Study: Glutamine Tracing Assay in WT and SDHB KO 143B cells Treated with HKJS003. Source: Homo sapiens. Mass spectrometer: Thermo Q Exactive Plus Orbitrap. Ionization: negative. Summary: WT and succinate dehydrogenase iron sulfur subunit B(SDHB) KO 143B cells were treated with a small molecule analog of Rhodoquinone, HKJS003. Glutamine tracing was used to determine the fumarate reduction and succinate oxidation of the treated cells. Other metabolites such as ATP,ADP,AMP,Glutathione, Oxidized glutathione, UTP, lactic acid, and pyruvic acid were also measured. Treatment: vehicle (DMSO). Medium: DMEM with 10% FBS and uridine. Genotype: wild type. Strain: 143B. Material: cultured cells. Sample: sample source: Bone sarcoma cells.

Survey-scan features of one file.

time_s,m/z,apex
89,82.029,1.6e6
89,98.024,1.1e6
89,136.051,1.0e6
90,134.046,7.1e5
98,132.056,3.9e6
102,128.034,4.4e6
103,106.040,2.0e7
103,132.056,4.0e6
103,136.051,1.1e6
114,276.112,7.7e5
114,773.536,5.7e5
115,885.551,6.5e5
117,473.283,1.5e6
117,309.175,5.9e5
118,265.148,3.9e6
118,98.024,1.2e6
120,281.249,2.6e6
121,279.233,5.1e5
122,253.217,2.6e6
122,248.080,2.4e6
122,820.573,1.5e6
122,792.541,1.3e6
122,846.588,1.1e6
122,818.557,1.1e6
122,804.578,5.6e5
124,374.245,1.7e6
124,227.201,1.5e6
124,241.217,8.8e5
124,236.096,7.0e5
125,352.077,6.8e5
128,157.123,5.5e6
131,597.306,6.5e5
134,157.123,6.5e6
135,192.048,3.9e7
135,165.040,1.1e6
135,333.092,2.4e7
135,289.102,7.8e6
135,667.191,7.5e5
137,582.342,7.7e5
139,556.326,1.1e6
140,542.348,5.1e5
145,129.091,1.7e6
147,106.040,2.0e7
150,285.126,9.2e5
151,129.055,2.7e7
151,236.093,1.2e6
151,526.166,7.9e5
152,106.040,2.7e7
152,157.123,5.0e6
152,202.108,1.3e6
154,107.035,1.1e7
154,98.024,1.3e6
176,106.040,1.8e7
176,115.039,2.3e6
180,83.024,7.6e6
180,107.043,1.7e6
180,99.019,1.5e6
180,114.019,1.0e6
180,76.003,7.7e5
181,157.123,4.9e6
183,134.046,1.0e6
190,106.040,3.3e7
190,107.035,1.3e7
190,132.056,6.7e6
190,91.029,3.2e6
190,118.040,2.9e6
190,120.056,2.5e6
190,136.051,1.9e6
190,117.019,5.3e5
191,190.054,7.2e5
194,157.122,5.0e6
194,115.075,1.3e6
194,135.011,5.7e5
199,353.049,3.9e6
200,157.122,5.0e6
203,106.040,2.1e7
210,106.040,2.9e7
210,120.056,2.4e6
215,454.112,5.2e5
217,183.066,6.8e5
219,106.040,2.6e7
219,107.035,1.2e7
219,132.056,6.4e6
220,83.024,6.8e6
220,157.122,5.0e6
220,82.029,2.5e6
220,129.091,1.5e6
220,94.003,6.7e5
232,168.066,1.3e6
241,106.040,2.5e7
241,157.123,4.9e6
246,111.019,5.5e6
246,225.089,7.1e5
246,117.019,5.6e5
254,94.003,5.2e5
256,115.075,1.1e6
258,157.122,4.9e6
258,87.007,2.1e6
261,220.101,6.5e5
262,76.003,7.4e5
262,158.046,7.4e5
262,135.030,6.3e5
262,117.020,5.8e5
264,129.091,1.3e6
271,218.103,2.2e7
272,106.040,2.4e7
275,307.113,7.8e5
278,107.035,1.5e7
278,132.056,7.3e6
278,131.035,4.9e6
278,118.040,3.3e6
278,157.051,3.1e6
278,130.040,3.0e6
278,171.067,3.0e6
278,120.056,2.9e6
278,121.051,2.4e6
278,186.078,1.7e6
278,90.008,1.6e6
278,144.056,1.3e6
278,162.066,1.3e6
278,198.078,1.2e6
278,189.078,1.2e6
278,213.089,1.1e6
278,146.071,1.1e6
278,177.077,1.1e6
278,187.062,9.5e5
278,202.073,8.8e5
278,210.078,8.2e5
278,281.099,7.8e5
278,119.024,7.5e5
278,158.046,7.5e5
278,133.040,7.2e5
278,216.089,7.1e5
278,200.094,6.4e5
278,196.062,6.3e5
278,212.094,6.1e5
278,214.073,6.1e5
278,161.082,6.0e5
278,185.083,6.0e5
278,201.078,6.0e5
278,156.056,5.6e5
278,119.060,5.4e5
278,174.066,5.3e5
280,116.024,8.3e5
280,117.020,7.2e5
280,184.062,6.9e5
281,106.040,3.5e7
281,145.051,7.3e6
281,91.029,3.6e6
281,134.035,3.2e6
281,148.051,2.8e6
281,92.024,2.8e6
281,122.035,2.4e6
281,136.051,2.4e6
281,159.067,2.3e6
281,133.051,2.2e6
281,163.062,2.1e6
281,107.024,1.9e6
281,124.051,1.8e6
281,147.067,1.8e6
281,82.040,1.7e6
281,175.062,1.6e6
281,110.035,1.3e6
281,172.062,1.3e6
281,95.024,1.2e6
281,173.046,1.1e6
281,146.035,1.1e6
281,160.051,1.0e6
281,138.066,1.0e6
281,173.082,1.0e6
281,94.003,8.7e5
281,108.056,7.5e5
281,164.046,7.0e5
281,96.055,6.6e5
281,120.019,6.2e5
281,152.046,6.0e5
281,135.030,5.8e5
281,162.078,5.6e5
281,89.013,5.5e5
281,135.055,5.4e5
281,132.019,5.3e5
282,129.091,1.4e6
284,128.034,3.9e6
284,112.050,1.0e6
285,181.050,7.9e5
291,106.040,1.9e7
292,190.072,1.2e6
292,135.970,1.0e6
293,243.062,7.3e6
293,279.039,8.6e5
294,164.071,1.8e7
294,111.019,4.0e6
294,306.058,3.5e6
294,408.142,1.5e6
294,147.044,5.7e5
301,89.023,8.0e6
301,83.024,6.0e6
301,82.029,2.2e6
301,136.051,1.8e6
301,98.024,1.4e6
